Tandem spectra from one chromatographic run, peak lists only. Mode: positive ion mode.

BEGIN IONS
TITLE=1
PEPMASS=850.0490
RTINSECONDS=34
808.0010 999
809.0117 173
246.9177 167
245.9365 153
850.0391 143
675.9739 124
480.0107 87
809.0576 80
248.9414 79
543.9642 71
299.9489 67
155.9863 61
317.9518 61
810.0174 61
END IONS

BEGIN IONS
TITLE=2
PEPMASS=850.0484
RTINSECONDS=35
807.9985 999
245.9381 195
809.0087 190
563.9569 100
543.9753 97
675.9803 92
850.0402 86
227.9219 82
175.9864 78
246.9231 73
655.9846 63
212.9182 60
234.9573 57
339.9359 56
END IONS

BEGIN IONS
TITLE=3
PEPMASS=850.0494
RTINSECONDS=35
807.9988 999
850.0475 164
246.9272 149
809.0089 142
245.9362 125
563.9653 120
675.9692 117
655.9753 103
234.9645 93
175.9839 88
693.9957 71
264.9577 68
317.9401 68
227.9322 66
END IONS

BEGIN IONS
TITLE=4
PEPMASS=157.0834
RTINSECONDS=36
157.0817 999
116.9856 144
132.9572 106
111.9804 85
111.0818 72
129.9922 72
134.9968 63
117.0049 53
150.9623 53
END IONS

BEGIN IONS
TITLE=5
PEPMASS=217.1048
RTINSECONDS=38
217.1053 999
157.0822 167
76.0774 119
213.0423 84
132.1072 74
150.9719 67
183.0729 64
101.0591 61
151.9381 55
END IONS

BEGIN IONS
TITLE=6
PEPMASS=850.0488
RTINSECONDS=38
807.9911 999
246.9199 194
809.0096 144
675.9703 133
245.9343 131
254.9796 112
850.0366 108
299.9288 103
655.9706 95
175.9841 78
523.9641 76
317.9452 72
694.0007 68
543.9558 63
END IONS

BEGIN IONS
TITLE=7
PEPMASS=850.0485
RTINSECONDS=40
808.0019 999
809.0145 193
245.9384 149
850.0413 137
246.9170 94
563.9586 83
675.9767 74
543.9641 64
299.9364 57
563.9886 55
655.9810 52
227.9266 49
808.1237 49
247.9325 46
END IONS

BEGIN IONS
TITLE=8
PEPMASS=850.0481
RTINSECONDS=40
808.0026 999
675.9794 151
809.0042 138
850.0430 89
245.9348 64
298.9192 37
185.9486 34
655.9653 34
451.9536 33
223.9330 33
248.8919 33
796.7042 32
END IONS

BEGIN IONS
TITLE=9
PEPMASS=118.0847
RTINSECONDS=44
118.0873 999
114.0417 154
104.0347 123
75.0346 86
END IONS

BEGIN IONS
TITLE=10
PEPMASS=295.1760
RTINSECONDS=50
295.1739 999
107.0512 151
277.1697 96
214.0899 74
112.0805 58
293.0584 53
206.1138 51
188.9577 47
260.1481 45
147.0790 42
218.1216 42
215.1172 36
276.1389 36
130.0963 35
END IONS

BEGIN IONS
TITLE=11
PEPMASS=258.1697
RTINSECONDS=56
258.1673 999
85.1013 171
157.0822 171
135.0792 120
194.0397 120
173.9788 107
203.0638 104
125.0696 85
111.1129 82
123.1167 82
153.0090 79
141.0574 66
205.0356 63
155.1046 57
END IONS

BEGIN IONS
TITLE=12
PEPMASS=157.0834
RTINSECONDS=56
157.0816 999
150.9658 145
125.0040 91
151.0305 85
96.0895 76
129.9959 76
130.9997 64
98.9747 54
151.9691 36
END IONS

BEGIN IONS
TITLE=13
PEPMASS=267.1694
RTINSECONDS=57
137.0601 999
267.1681 662
250.1456 509
122.0375 165
251.1450 140
176.0246 122
162.0876 91
154.0903 78
152.0634 69
191.0165 66
251.1020 56
204.0199 53
164.0311 50
END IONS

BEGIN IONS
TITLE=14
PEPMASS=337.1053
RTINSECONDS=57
337.1039 999
141.0892 164
170.0075 110
212.0803 85
165.0497 82
233.0815 75
181.0780 71
225.0739 71
191.1222 64
162.9942 50
END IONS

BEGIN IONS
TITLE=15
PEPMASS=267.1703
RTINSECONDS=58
267.1686 999
250.1423 567
137.0588 158
251.1451 118
179.0677 39
105.0336 23
138.0609 20
89.0514 20
123.0368 18
205.0973 18
90.1105 17
265.2133 17
END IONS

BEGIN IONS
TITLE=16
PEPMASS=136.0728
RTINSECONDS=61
136.0713 999
109.0964 72
115.0476 72
95.0479 62
END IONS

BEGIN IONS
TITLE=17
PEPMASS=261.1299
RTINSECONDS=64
158.9968 999
132.0993 851
136.0736 814
132.9480 518
END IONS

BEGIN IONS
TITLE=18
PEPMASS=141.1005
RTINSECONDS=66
114.0905 999
95.0472 141
109.0298 137
136.9508 132
98.9774 120
141.0988 90
90.9458 85
115.0962 85
END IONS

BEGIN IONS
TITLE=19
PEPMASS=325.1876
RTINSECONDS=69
325.1866 999
137.0597 212
307.1732 67
248.1287 51
291.1338 50
308.1804 41
113.0691 22
236.1238 22
129.1131 20
138.0610 20
130.0979 19
122.0407 19
195.9526 18
310.1646 14
END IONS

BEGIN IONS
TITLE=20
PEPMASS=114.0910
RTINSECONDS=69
114.0895 999
96.0780 102
95.0488 76
90.9565 54
END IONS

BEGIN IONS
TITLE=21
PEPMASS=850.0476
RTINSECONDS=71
807.9996 999
675.9777 179
245.9382 171
808.9963 150
319.9370 129
850.0463 118
563.9660 116
145.9981 101
299.9355 99
695.9865 97
583.9788 95
212.9242 91
339.9469 86
248.9127 84
END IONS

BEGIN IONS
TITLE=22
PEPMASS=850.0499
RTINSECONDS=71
808.0047 999
809.0051 156
245.9375 113
850.0433 97
675.9735 92
543.9587 68
246.9203 58
247.9331 52
243.9439 46
248.9185 40
210.9168 39
175.9888 36
END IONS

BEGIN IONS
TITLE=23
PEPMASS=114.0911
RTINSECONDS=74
114.0917 999
101.5285 68
END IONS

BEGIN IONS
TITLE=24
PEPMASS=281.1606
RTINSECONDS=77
281.1600 999
151.0392 420
264.1295 107
152.0435 88
222.1175 79
221.1284 75
265.1367 49
115.0848 40
216.9850 34
148.0006 33
151.1123 31
80.0538 29
158.9954 28
125.0580 25
END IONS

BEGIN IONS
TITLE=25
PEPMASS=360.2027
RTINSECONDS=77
102.0902 999
360.2037 460
123.1161 199
81.0684 93
128.1021 74
85.0848 66
218.9609 64
274.8894 59
325.2610 57
338.0432 57
355.1844 57
163.0739 52
296.9235 52
202.0801 49
END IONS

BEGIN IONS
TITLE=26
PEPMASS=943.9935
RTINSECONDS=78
944.0026 999
765.1862 138
695.5760 127
150.9682 90
735.9852 82
246.9017 71
421.8313 71
442.4857 71
566.7224 71
796.9818 71
922.0354 71
389.2738 67
598.1203 67
284.9507 64
END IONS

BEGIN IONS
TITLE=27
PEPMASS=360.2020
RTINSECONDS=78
360.2005 999
102.0904 373
123.1157 77
103.0930 45
128.1063 38
184.1672 31
342.0642 22
299.1664 21
241.1559 21
185.0390 20
278.9900 20
277.2133 18
163.0756 17
195.1172 17
END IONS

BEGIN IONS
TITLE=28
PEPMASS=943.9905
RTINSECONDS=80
943.9921 999
212.0093 72
719.8431 64
395.4790 60
187.0750 58
404.9638 52
636.7138 50
782.9930 46
619.1794 44
690.5086 44
725.7278 44
840.7337 44
751.9612 40
774.9964 40
END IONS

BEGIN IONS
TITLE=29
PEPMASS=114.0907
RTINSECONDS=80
114.0901 999
90.9472 203
108.9569 87
END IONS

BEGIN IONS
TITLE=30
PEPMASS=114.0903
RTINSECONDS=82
114.0905 999
90.9521 77
87.0036 62
108.9602 56
END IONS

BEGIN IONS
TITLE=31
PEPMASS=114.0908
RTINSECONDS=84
114.0909 999
90.9497 44
79.0407 42
108.9595 42
95.0107 39
END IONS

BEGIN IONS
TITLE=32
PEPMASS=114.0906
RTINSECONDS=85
114.0925 999
95.0843 76
96.0715 70
END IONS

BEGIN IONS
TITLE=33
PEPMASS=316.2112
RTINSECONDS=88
316.2083 999
216.1241 526
115.0367 313
99.0460 236
102.0900 195
149.0582 168
217.1165 156
130.9663 111
159.0661 111
81.0708 107
199.1847 107
212.9893 107
159.0453 95
99.9908 92
END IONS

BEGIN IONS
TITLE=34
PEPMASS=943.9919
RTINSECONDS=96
943.9935 999
518.7811 107
789.3947 86
196.9679 82
473.0231 79
639.2101 79
587.7556 67
637.9201 61
581.0997 46
888.7627 43
550.6323 40
723.4346 40
878.6022 40
881.9353 40
END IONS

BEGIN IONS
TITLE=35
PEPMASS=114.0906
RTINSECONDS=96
114.0899 999
90.9463 266
96.0796 141
97.9871 90
97.9419 55
END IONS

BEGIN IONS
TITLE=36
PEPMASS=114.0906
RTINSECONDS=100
114.0900 999
79.0502 101
END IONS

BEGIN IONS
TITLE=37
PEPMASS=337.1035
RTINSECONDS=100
337.1068 999
308.1296 92
294.6990 71
264.9489 64
249.1012 62
157.9322 57
206.9115 57
167.0194 54
255.1120 47
196.9854 40
270.9187 33
295.0148 33
292.1729 31
END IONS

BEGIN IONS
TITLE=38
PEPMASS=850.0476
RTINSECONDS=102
808.0023 999
809.0072 154
245.9397 86
675.9912 86
246.9193 76
543.9491 54
247.9303 50
175.9893 48
248.9130 45
676.9913 43
212.9167 41
228.9061 41
243.9587 40
232.9216 37
END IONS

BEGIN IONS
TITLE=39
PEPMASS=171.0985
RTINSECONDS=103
171.0993 999
149.0047 146
90.9471 76
167.0065 76
78.9740 67
162.0030 62
84.9602 57
139.0144 57
165.0571 54
129.9782 51
END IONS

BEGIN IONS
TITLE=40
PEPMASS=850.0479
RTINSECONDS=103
807.9960 999
809.0046 142
245.9381 130
451.9537 125
675.9822 108
850.0419 92
808.0987 83
563.9694 73
175.9880 64
248.9112 58
299.9232 58
809.9915 58
185.9583 52
215.9753 50
END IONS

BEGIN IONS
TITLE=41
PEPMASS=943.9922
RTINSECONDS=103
943.9844 999
235.1039 107
657.9701 104
560.9391 79
209.0753 60
792.5193 47
372.0157 41
373.1953 35
842.7047 35
END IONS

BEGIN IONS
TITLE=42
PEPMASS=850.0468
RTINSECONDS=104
808.0043 999
809.0131 188
675.9763 179
850.0493 145
543.9605 104
563.9691 80
212.9091 70
246.9257 70
247.9341 67
254.9674 67
809.9932 65
695.9875 62
235.9766 61
655.9907 61
END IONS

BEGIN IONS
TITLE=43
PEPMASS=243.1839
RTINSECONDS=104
243.1835 999
102.0906 498
123.1176 486
81.0690 220
79.0497 49
124.1186 49
184.1696 48
84.0832 46
241.1438 46
173.9769 39
103.0710 38
201.0053 31
121.1080 21
END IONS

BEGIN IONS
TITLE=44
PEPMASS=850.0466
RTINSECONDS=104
808.0062 999
245.9371 205
808.9956 108
248.9120 93
246.9188 89
563.9747 83
675.9774 74
185.9470 69
339.9502 69
241.9469 68
850.0548 58
166.9543 54
451.9495 54
693.9853 50
END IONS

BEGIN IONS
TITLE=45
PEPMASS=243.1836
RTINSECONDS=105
243.1833 999
102.0918 387
123.1159 168
128.1065 61
84.0826 44
124.1226 40
103.0936 34
81.0711 27
157.1415 15
END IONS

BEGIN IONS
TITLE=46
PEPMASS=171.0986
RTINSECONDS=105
171.0973 999
114.0891 178
160.0421 161
END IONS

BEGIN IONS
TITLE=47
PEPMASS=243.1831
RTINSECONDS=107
243.1827 999
102.0894 452
123.1153 380
81.0714 113
84.0802 59
195.0605 56
81.0485 51
118.9483 51
151.0396 43
124.1198 41
105.0679 38
200.9734 38
95.0792 35
184.1748 32
END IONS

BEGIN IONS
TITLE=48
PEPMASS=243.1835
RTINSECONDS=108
243.1837 999
102.0912 829
123.1190 334
184.1724 107
195.9700 87
85.0627 67
103.0934 67
241.0053 67
135.0389 63
195.0178 43
END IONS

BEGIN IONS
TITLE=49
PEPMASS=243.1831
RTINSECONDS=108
102.0903 999
243.1830 596
123.1145 344
84.0800 160
128.1110 139
81.0729 83
102.0702 68
125.1194 65
132.0890 56
113.9576 53
209.1543 50
184.1716 47
END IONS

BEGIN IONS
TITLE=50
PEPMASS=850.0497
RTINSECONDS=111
807.9973 999
245.9356 229
809.0129 206
185.9498 170
675.9807 161
246.9165 119
850.0482 109
677.9829 86
243.9371 84
315.9359 77
456.9791 65
151.0084 62
808.9467 62
248.9154 61
END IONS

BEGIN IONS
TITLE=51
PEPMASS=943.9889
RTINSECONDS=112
943.9918 999
522.9252 143
201.9838 130
504.8942 121
358.2314 108
617.2585 108
466.7749 91
707.5560 91
248.8975 87
712.6870 87
372.9192 82
377.2366 82
798.7834 78
464.6979 74
END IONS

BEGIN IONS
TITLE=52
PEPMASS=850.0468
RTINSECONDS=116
807.9999 999
245.9409 140
675.9770 109
809.0087 84
210.9191 69
543.9575 53
693.9975 52
243.9424 47
714.0163 47
246.9192 45
248.9089 43
268.9611 41
594.0185 41
411.9605 40
END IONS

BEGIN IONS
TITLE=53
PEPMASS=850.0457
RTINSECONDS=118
807.9977 999
675.9864 204
809.0108 195
850.0549 119
227.9249 114
243.9425 108
245.9384 105
543.9467 99
247.9048 96
810.0190 80
212.9178 69
339.9432 67
494.7766 67
244.9301 56
END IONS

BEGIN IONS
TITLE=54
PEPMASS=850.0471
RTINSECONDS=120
807.9993 999
808.9983 191
246.9241 101
675.9775 100
299.9189 95
693.9908 87
319.9289 83
247.9314 82
227.9293 77
583.9653 75
655.9651 64
850.0560 64
676.9984 62
452.9547 60
END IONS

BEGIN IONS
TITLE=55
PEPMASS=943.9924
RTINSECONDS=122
943.9927 999
364.9007 100
507.5110 83
684.8453 80
767.9164 74
677.9139 72
528.0295 69
656.1430 60
383.9072 57
468.9868 57
640.8380 57
703.5693 57
210.0790 54
707.0391 54
END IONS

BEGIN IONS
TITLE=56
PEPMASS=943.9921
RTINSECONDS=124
943.9952 999
134.9943 109
688.8754 109
362.0489 94
387.9014 90
590.2762 90
383.6872 87
746.5649 87
331.2209 83
575.1472 83
896.9689 83
453.9153 69
323.1410 65
379.9913 65
END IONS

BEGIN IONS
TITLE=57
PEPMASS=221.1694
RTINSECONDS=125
221.1697 999
102.0899 162
123.1149 102
124.1213 70
140.1408 48
81.0684 47
82.0723 37
101.0605 33
137.0732 28
END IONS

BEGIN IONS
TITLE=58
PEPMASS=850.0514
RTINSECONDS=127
807.9980 999
809.0076 474
245.9334 269
675.9801 187
243.9460 97
232.9202 88
185.9425 82
807.9223 79
151.0040 77
543.9765 73
289.9461 68
319.0238 68
432.9508 68
563.9503 66
END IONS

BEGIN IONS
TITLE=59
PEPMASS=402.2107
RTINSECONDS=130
402.2120 999
202.1054 686
145.0467 108
123.1193 80
84.0823 50
324.1983 35
203.0999 33
228.1220 32
121.0913 27
298.1645 27
102.0914 24
137.0770 24
290.8044 24
377.0856 24
END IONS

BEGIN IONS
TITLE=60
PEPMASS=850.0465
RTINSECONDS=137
808.0043 999
245.9370 186
808.9993 176
850.0491 81
246.9095 78
271.9297 74
563.9672 72
244.9292 71
675.9758 71
381.9429 62
468.0573 59
460.9677 56
543.9511 53
207.9276 52
END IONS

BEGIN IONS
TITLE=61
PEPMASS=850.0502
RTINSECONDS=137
808.0044 999
245.9370 241
809.0104 203
246.9247 118
675.9843 114
563.9579 112
248.9196 106
247.9295 104
317.9358 85
676.9879 85
299.9266 78
256.9686 66
432.8134 65
451.9393 59
END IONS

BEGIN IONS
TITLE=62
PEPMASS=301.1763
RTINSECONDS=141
301.1753 999
214.1223 195
161.0586 192
295.0926 166
271.1528 147
131.1302 128
255.1026 124
130.1097 121
297.1312 121
120.0476 118
231.0353 96
291.1765 93
145.0879 89
147.1295 89
END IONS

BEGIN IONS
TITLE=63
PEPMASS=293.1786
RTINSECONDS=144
293.1768 999
131.1281 738
107.0473 509
114.1015 417
264.1534 378
255.1008 363
217.0498 258
189.0605 245
193.1401 198
207.0639 185
213.1125 154
284.1712 146
119.0539 138
218.0501 138
END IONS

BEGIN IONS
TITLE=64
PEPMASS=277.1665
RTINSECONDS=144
277.1635 999
107.0478 376
131.1269 246
248.1433 242
187.0366 229
115.1086 216
178.0820 216
268.1628 195
212.1042 190
186.0306 173
247.0695 164
270.1689 147
114.0993 138
120.0621 138
END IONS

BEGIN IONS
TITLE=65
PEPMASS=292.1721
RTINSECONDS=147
292.1710 999
107.0484 354
131.1303 350
217.0530 216
263.1475 201
114.1036 173
241.0418 145
284.1634 138
218.0663 119
118.0377 112
201.0545 112
123.1152 106
202.1118 95
227.1125 95
END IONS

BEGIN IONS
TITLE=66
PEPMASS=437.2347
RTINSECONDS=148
437.2355 999
120.0621 177
137.1027 164
161.0904 155
181.0628 155
125.0940 138
210.0417 138
364.1234 138
147.0403 129
141.0694 121
284.0504 121
287.0757 121
200.1186 116
138.0944 112
END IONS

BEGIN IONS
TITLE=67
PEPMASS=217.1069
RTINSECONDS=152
173.0806 999
217.1047 948
155.0715 373
83.0514 186
111.0421 183
134.9953 96
204.9635 90
89.0512 77
101.0658 77
137.0251 77
97.0624 74
133.0638 71
129.0457 64
176.0215 64
END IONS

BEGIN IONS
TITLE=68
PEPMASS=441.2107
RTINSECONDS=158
441.2115 999
247.0717 217
370.6782 159
178.0783 156
406.1761 126
387.7397 120
107.0491 109
159.0381 109
293.0884 106
439.1986 106
439.1366 103
96.0395 100
144.0551 97
203.0584 97
END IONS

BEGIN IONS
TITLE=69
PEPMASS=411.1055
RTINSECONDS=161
411.1051 999
216.0404 180
328.1409 131
409.1993 131
287.0550 128
171.0320 122
243.0611 116
263.0822 110
196.0722 107
213.0881 104
197.1353 97
259.0568 85
291.0438 82
353.1748 82
END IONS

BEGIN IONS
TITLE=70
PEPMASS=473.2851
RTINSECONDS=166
473.2872 999
102.0909 504
151.0419 114
165.0685 87
311.1318 77
403.6664 65
123.1172 63
84.0862 60
268.9820 60
197.1336 56
203.0754 55
425.9940 51
149.0546 48
341.1255 48
END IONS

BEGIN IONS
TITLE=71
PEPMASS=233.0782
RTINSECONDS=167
233.0800 999
164.0435 326
175.0325 235
218.0721 153
182.0021 136
193.0647 124
83.0617 103
162.0098 103
179.1086 103
186.1855 99
197.0135 95
142.9155 91
162.0473 83
209.9830 78
END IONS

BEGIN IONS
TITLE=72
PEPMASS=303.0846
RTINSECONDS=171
303.0858 999
81.0693 133
85.0304 118
166.0728 103
257.1242 99
226.0617 95
230.1354 91
237.0228 87
109.0998 84
137.0480 84
274.1087 84
233.0434 76
285.1777 76
271.0045 68
END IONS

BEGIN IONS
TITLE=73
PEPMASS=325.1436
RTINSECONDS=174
325.1411 999
197.0661 192
151.0769 189
310.1210 167
291.1042 137
278.0930 131
267.1092 129
279.1014 126
235.0749 120
263.0925 118
137.0595 104
236.0788 104
285.3015 104
293.1170 104
END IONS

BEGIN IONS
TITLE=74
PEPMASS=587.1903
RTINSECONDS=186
587.1936 999
463.1396 594
151.0385 516
464.2191 345
465.2283 201
175.0384 150
464.1424 125
445.1277 117
137.0580 109
346.1899 106
283.0979 92
435.1426 88
339.0856 76
348.2011 76
END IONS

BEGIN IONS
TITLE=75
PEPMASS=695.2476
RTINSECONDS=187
151.0387 999
259.0963 181
137.0571 139
152.0408 105
337.1093 101
309.1198 95
695.2393 92
193.0489 89
138.0627 82
471.1468 81
321.1104 69
339.1220 66
243.0766 60
311.1214 55
END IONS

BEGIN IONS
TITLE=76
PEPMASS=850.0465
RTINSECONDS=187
808.0046 999
809.0039 268
246.9197 247
151.0408 116
494.1595 105
212.9154 101
162.9525 95
389.2666 91
319.9275 82
163.0763 80
248.9131 78
625.2274 78
236.9506 76
307.0939 76
END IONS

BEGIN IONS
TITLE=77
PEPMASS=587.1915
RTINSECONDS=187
587.1912 999
463.1368 672
151.0389 540
339.0840 209
464.1438 160
231.0645 132
175.0391 126
207.0697 107
445.1270 100
137.0581 98
417.1322 98
341.1052 80
147.0430 78
465.2212 78
END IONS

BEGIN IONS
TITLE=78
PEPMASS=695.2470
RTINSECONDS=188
151.0381 999
152.0428 210
259.0954 121
353.2321 86
695.2523 76
137.0605 66
291.1007 54
309.1095 52
403.1679 43
95.0507 40
308.1019 39
277.0896 37
471.1371 37
193.0502 36
END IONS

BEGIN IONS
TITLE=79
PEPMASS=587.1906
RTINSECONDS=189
151.0384 999
405.1351 449
137.0591 420
231.0641 364
461.1261 248
553.1949 248
281.0874 222
182.0687 176
585.1803 164
265.0828 140
199.0372 132
285.0892 132
297.1137 130
293.0750 128
END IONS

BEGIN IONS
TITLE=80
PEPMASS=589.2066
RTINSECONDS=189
151.0387 999
553.1892 527
231.0643 444
137.0600 411
571.2001 402
297.1084 362
587.1906 312
429.1354 250
463.1323 236
417.1380 154
321.1142 144
554.1895 142
199.0370 133
447.1410 129
END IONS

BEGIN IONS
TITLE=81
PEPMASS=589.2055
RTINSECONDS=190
151.0385 999
587.1897 745
137.0574 446
463.1402 424
265.0870 228
553.1887 225
231.0696 201
175.0376 189
205.0660 189
223.0721 174
203.0820 156
219.0681 134
253.0820 134
445.1306 116
END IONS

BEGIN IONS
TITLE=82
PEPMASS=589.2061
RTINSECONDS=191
151.0388 999
137.0599 220
152.0439 192
231.0613 189
587.1905 181
463.1281 134
199.0351 105
202.1046 100
175.0421 94
418.1242 86
553.1918 82
222.0690 81
321.1106 81
103.0529 77
END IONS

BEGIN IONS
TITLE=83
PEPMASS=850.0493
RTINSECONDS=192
808.0013 999
245.9386 227
809.0099 128
583.9698 100
675.9695 90
246.9221 88
850.0406 84
320.9120 82
225.9322 81
243.9408 75
247.9388 67
299.9377 56
171.0681 55
236.9619 55
END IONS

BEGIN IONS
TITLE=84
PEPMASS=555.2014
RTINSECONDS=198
431.1504 999
137.0600 518
321.1122 366
151.0385 288
432.1492 279
371.1245 248
291.1042 239
413.1335 239
306.0887 198
248.0883 185
504.3105 183
207.0598 170
307.1164 167
147.0451 163
END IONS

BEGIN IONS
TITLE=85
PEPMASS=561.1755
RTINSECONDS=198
151.0386 999
504.3147 243
152.0440 221
437.1244 177
199.1450 162
561.1711 146
543.1738 108
309.1045 98
505.3230 87
515.1695 85
156.0800 83
252.1291 65
391.1624 65
559.2085 65
END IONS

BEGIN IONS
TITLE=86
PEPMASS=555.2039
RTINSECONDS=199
431.1488 999
137.0582 472
323.1294 288
504.3209 288
151.0376 261
432.1503 197
321.1162 160
189.0598 153
175.0388 135
339.0956 135
282.0903 125
413.1460 125
399.1144 123
345.1054 116
END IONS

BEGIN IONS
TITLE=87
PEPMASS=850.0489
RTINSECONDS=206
807.9984 999
151.0374 330
809.0209 192
245.9333 172
299.9299 160
246.9199 150
208.9346 113
555.1514 101
135.9803 96
335.9543 96
175.9888 93
675.9854 93
147.9855 91
236.0153 91
END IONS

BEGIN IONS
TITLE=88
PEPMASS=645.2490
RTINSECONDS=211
297.1126 999
137.0591 310
521.1982 225
335.1282 224
333.1180 190
298.1183 189
321.1148 174
201.0901 160
299.1285 159
265.0850 119
175.0738 109
282.0882 99
266.0891 96
645.2512 96
END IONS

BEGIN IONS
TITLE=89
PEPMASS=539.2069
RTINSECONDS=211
137.0596 999
191.0724 674
151.0374 517
321.1114 442
349.1433 385
333.1109 321
317.1160 284
347.1303 270
335.1289 259
359.1264 245
261.0887 227
521.1989 227
175.0781 218
306.0864 213
END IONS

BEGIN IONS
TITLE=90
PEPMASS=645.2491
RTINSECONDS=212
297.1124 999
521.1965 244
645.2477 239
335.1277 205
298.1155 164
137.0585 154
187.0745 145
201.0907 143
321.1131 141
347.1293 102
333.1116 101
299.1264 90
175.0744 87
522.1974 78
END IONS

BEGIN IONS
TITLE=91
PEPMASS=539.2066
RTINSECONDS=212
137.0580 999
191.0688 734
151.0399 667
349.1408 406
347.1285 396
333.1109 383
521.1937 370
175.0743 356
321.1115 345
335.1290 272
303.0997 193
539.2113 193
285.0874 185
316.1077 181
END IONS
